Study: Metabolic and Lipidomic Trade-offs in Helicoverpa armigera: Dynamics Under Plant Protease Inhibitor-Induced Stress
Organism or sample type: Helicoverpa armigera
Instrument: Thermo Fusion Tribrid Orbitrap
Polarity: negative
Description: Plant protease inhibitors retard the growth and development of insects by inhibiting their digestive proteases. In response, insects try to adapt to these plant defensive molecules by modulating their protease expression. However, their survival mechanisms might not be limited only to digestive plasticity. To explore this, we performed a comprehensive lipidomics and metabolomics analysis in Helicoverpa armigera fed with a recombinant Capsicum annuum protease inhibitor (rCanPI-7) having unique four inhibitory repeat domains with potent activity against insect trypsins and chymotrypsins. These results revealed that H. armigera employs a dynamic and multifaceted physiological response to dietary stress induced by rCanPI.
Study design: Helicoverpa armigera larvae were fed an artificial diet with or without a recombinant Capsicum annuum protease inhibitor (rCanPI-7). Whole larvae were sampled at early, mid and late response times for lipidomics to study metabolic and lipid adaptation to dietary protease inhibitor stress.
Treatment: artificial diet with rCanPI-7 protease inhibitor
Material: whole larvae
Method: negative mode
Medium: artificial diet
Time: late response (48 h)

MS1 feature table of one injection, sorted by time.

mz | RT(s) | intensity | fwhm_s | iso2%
1004.7689 | 784 | 1.3e4 | 16 | -
1198.5604 | 784 | 1.2e4 | 25 | -
744.6284 | 784 | 1.2e4 | 16 | -
708.6152 | 786 | 5.8e4 | 14 | -
941.6153 | 786 | 3.0e4 | 33 | -
752.6024 | 786 | 2.8e4 | 14 | -
795.6171 | 786 | 9.4e3 | 18 | -
915.6419 | 787 | 7.4e4 | 16 | -
674.5862 | 787 | 6.6e4 | 14 | 29
696.6152 | 787 | 6.3e4 | 14 | -
800.6183 | 787 | 3.6e4 | 13 | -
1130.5729 | 787 | 3.3e4 | 23 | -
724.6466 | 787 | 2.1e4 | 13 | -
563.4658 | 787 | 1.6e4 | 11 | -
741.6452 | 787 | 1.4e4 | 29 | -
698.5858 | 787 | 1.4e4 | 11 | -
1052.5575 | 787 | 1.4e4 | 22 | -
985.5731 | 787 | 1.2e4 | 32 | -
919.5847 | 787 | 1.1e4 | 13 | -
1098.5423 | 787 | 1.0e4 | 14 | -
728.6418 | 789 | 7.2e4 | 13 | -
784.6221 | 789 | 5.5e4 | 16 | 15
983.6292 | 789 | 3.6e4 | 20 | -
1051.6168 | 789 | 2.0e4 | 15 | -
644.5758 | 789 | 1.8e4 | 14 | -
852.6093 | 789 | 1.3e4 | 14 | -
850.6630 | 789 | 1.1e4 | 7 | -
837.6262 | 789 | 1.1e4 | 13 | -
1077.5904 | 789 | 1.0e4 | 29 | -
1162.5156 | 789 | 9.8e3 | 47 | -
829.5517 | 791 | 1.7e4 | 16 | -
686.5861 | 791 | 1.6e4 | 11 | -
718.6123 | 791 | 1.2e4 | 11 | -
456.1051 | 791 | 1.1e4 | 78 | -
656.5744 | 793 | 4.8e4 | 11 | 36
859.6531 | 793 | 2.2e4 | 22 | -
982.5957 | 793 | 2.1e4 | 22 | -
952.5861 | 793 | 9.4e3 | 11 | -
826.6332 | 795 | 5.2e4 | 13 | -
953.6190 | 795 | 2.1e4 | 20 | -
894.6204 | 795 | 1.0e4 | 11 | -
935.7557 | 796 | 7.6e4 | 15 | 18
768.6723 | 796 | 2.6e4 | 13 | -
820.6071 | 796 | 2.1e4 | 24 | -
1021.6059 | 796 | 1.6e4 | 16 | -
1050.5830 | 796 | 1.3e4 | 16 | -
909.7403 | 796 | 1.1e4 | 11 | -
738.6620 | 798 | 4.0e4 | 13 | -
914.6093 | 798 | 3.4e4 | 20 | -
658.5913 | 798 | 3.3e4 | 13 | 34
923.7114 | 798 | 3.2e4 | 16 | 26
710.6306 | 800 | 1.0e5 | 13 | -
933.7400 | 800 | 7.1e4 | 15 | -
961.7708 | 800 | 6.4e4 | 15 | 25
712.6472 | 800 | 3.6e4 | 22 | -
742.6571 | 800 | 3.1e4 | 13 | -
949.7273 | 800 | 3.1e4 | 18 | -
965.6184 | 800 | 2.6e4 | 22 | -
700.6019 | 800 | 2.4e4 | 15 | -
698.6317 | 800 | 2.2e4 | 22 | -
988.7717 | 800 | 1.3e4 | 11 | -
980.7680 | 800 | 1.2e4 | 16 | -
736.6076 | 800 | 1.1e4 | 9 | -
907.7242 | 800 | 1.0e4 | 16 | -
897.6312 | 802 | 6.8e4 | 20 | -
309.1706 | 802 | 5.2e4 | 115 | -
680.6199 | 802 | 4.4e4 | 13 | -
659.5388 | 804 | 2.7e4 | 11 | -
1033.6054 | 804 | 1.7e4 | 18 | -
400.9090 | 804 | 1.7e4 | 75 | -
491.3593 | 804 | 1.6e4 | 124 | -
265.1478 | 804 | 1.4e4 | 77 | -
1101.5930 | 804 | 1.3e4 | 16 | -
1169.5807 | 804 | 1.1e4 | 18 | -
1059.6369 | 804 | 1.0e4 | 11 | -
311.2015 | 804 | 9.4e3 | 51 | -
849.6701 | 806 | 7.9e4 | 18 | 15
693.5826 | 806 | 3.5e4 | 12 | -
669.5677 | 806 | 2.0e4 | 11 | -
985.6441 | 806 | 1.1e4 | 16 | -
378.2762 | 806 | 9.8e3 | 79 | -
887.6040 | 806 | 9.3e3 | 11 | -
783.6296 | 807 | 8.9e4 | 11 | -
739.6400 | 807 | 2.9e4 | 12 | -
236.1053 | 807 | 2.3e4 | 91 | -
917.6574 | 807 | 2.1e4 | 20 | -
851.6173 | 807 | 1.9e4 | 12 | -
446.9056 | 807 | 1.5e4 | 72 | -
514.8929 | 807 | 1.4e4 | 72 | -
582.8807 | 807 | 1.4e4 | 53 | -
739.5886 | 807 | 1.2e4 | 14 | -
842.6278 | 809 | 6.0e4 | 40 | -
589.9009 | 809 | 3.7e4 | 69 | -
707.5985 | 809 | 2.8e4 | 12 | -
782.6880 | 809 | 2.8e4 | 12 | -
468.8964 | 809 | 2.7e4 | 74 | -
378.9181 | 809 | 1.9e4 | 83 | -
522.9142 | 809 | 1.7e4 | 67 | -
672.8591 | 809 | 1.6e4 | 50 | -
753.6042 | 809 | 1.4e4 | 11 | -
810.6379 | 809 | 1.2e4 | 14 | -
310.1739 | 809 | 9.6e3 | 111 | -
702.6176 | 809 | 9.5e3 | 21 | -
682.6357 | 811 | 3.1e4 | 14 | -
872.6392 | 811 | 2.7e4 | 16 | -
724.6462 | 811 | 2.6e4 | 14 | -
928.8345 | 811 | 2.0e4 | 34 | -
861.6696 | 811 | 1.6e4 | 20 | -
310.9308 | 811 | 1.3e4 | 84 | -
405.2028 | 811 | 1.2e4 | 64 | -
715.8470 | 811 | 1.2e4 | 34 | -
978.6021 | 811 | 9.9e3 | 32 | -
819.6600 | 813 | 6.2e4 | 16 | 16
341.1087 | 813 | 4.1e4 | 116 | -
756.6724 | 813 | 3.7e4 | 12 | -
536.8840 | 813 | 2.7e4 | 70 | -
726.6624 | 813 | 2.3e4 | 14 | -
604.8715 | 813 | 2.1e4 | 67 | -
910.6149 | 813 | 1.8e4 | 40 | -
873.6698 | 813 | 1.5e4 | 18 | -
752.6771 | 813 | 1.5e4 | 16 | -
740.8465 | 813 | 1.1e4 | 48 | -
908.7768 | 813 | 1.0e4 | 20 | -
650.8685 | 813 | 1.0e4 | 47 | -
694.6354 | 814 | 6.4e4 | 12 | -
523.0890 | 814 | 2.3e4 | 74 | -
772.8022 | 814 | 2.2e4 | 33 | -
605.8876 | 814 | 2.2e4 | 64 | -
339.2002 | 814 | 1.6e4 | 111 | -
746.6435 | 814 | 1.2e4 | 11 | -
684.6071 | 814 | 1.2e4 | 7 | -
594.8426 | 814 | 1.1e4 | 67 | -
828.6486 | 814 | 1.1e4 | 16 | -
767.6406 | 814 | 1.0e4 | 13 | -
523.5094 | 816 | 6.1e4 | 13 | -
785.6462 | 816 | 2.9e4 | 11 | -
706.8117 | 816 | 2.2e4 | 45 | -
990.7879 | 816 | 1.4e4 | 11 | -
852.8155 | 816 | 1.1e4 | 34 | -
792.8599 | 818 | 6.7e4 | 50 | -
782.8311 | 818 | 5.9e4 | 48 | 32
455.1016 | 818 | 4.9e4 | 86 | -
850.8183 | 818 | 3.8e4 | 33 | -
379.2683 | 818 | 2.9e4 | 79 | -
638.8241 | 818 | 2.7e4 | 41 | -
377.0854 | 818 | 1.6e4 | 77 | -
774.7991 | 818 | 1.5e4 | 30 | -
840.7894 | 818 | 1.5e4 | 34 | -
311.1686 | 818 | 1.3e4 | 108 | -
268.9829 | 818 | 1.2e4 | 124 | -
986.7932 | 818 | 1.1e4 | 34 | -
312.9727 | 818 | 1.0e4 | 104 | -
996.8218 | 818 | 9.3e3 | 27 | -
714.8436 | 820 | 7.8e4 | 48 | -
580.8651 | 820 | 5.5e4 | 65 | -
636.8273 | 820 | 4.1e4 | 43 | -
860.8469 | 820 | 4.0e4 | 34 | -
537.9000 | 820 | 2.7e4 | 67 | -
716.8402 | 820 | 2.5e4 | 48 | -
1035.6210 | 820 | 1.4e4 | 18 | -
526.8552 | 820 | 1.3e4 | 69 | -
595.8587 | 820 | 1.0e4 | 67 | -
1103.6082 | 820 | 9.9e3 | 22 | -
899.6468 | 822 | 4.7e4 | 22 | -
704.8148 | 822 | 3.3e4 | 41 | -
818.6276 | 822 | 2.6e4 | 20 | -
918.8057 | 822 | 1.5e4 | 48 | -
558.8109 | 822 | 1.4e4 | 55 | -
591.0765 | 822 | 1.2e4 | 76 | -
686.6222 | 822 | 1.1e4 | 7 | -
269.1393 | 822 | 9.2e3 | 100 | -
696.6514 | 824 | 4.7e4 | 13 | -
377.2727 | 824 | 4.3e4 | 106 | -
738.6617 | 824 | 3.3e4 | 13 | -
740.6780 | 824 | 2.9e4 | 16 | -
1064.6002 | 824 | 2.7e4 | 21 | -
967.6339 | 824 | 2.1e4 | 20 | -
766.6931 | 824 | 1.8e4 | 11 | -
409.3109 | 824 | 1.7e4 | 82 | -
770.6878 | 824 | 1.6e4 | 11 | -
918.5972 | 824 | 1.1e4 | 23 | -
662.8303 | 824 | 9.8e3 | 47 | -
928.6257 | 825 | 7.9e4 | 23 | 21
708.6511 | 825 | 1.8e4 | 13 | -
709.6546 | 825 | 1.4e4 | 13 | -
996.6127 | 827 | 3.2e4 | 25 | 24
835.6267 | 827 | 2.6e4 | 21 | -
850.6103 | 827 | 1.3e4 | 18 | -
361.1631 | 829 | 4.1e4 | 103 | -
1132.5873 | 829 | 1.6e4 | 25 | -
261.1343 | 829 | 1.4e4 | 114 | -
341.1455 | 831 | 1.6e4 | 95 | -
912.6692 | 831 | 1.3e4 | 22 | -
794.6217 | 832 | 7.8e4 | 14 | 16
755.6766 | 832 | 1.2e4 | 12 | -
507.8754 | 832 | 1.0e4 | 63 | -
784.7034 | 834 | 1.6e4 | 11 | -
710.6670 | 834 | 1.5e4 | 12 | -
325.1841 | 834 | 1.4e4 | 120 | -
912.6308 | 836 | 3.2e4 | 22 | -
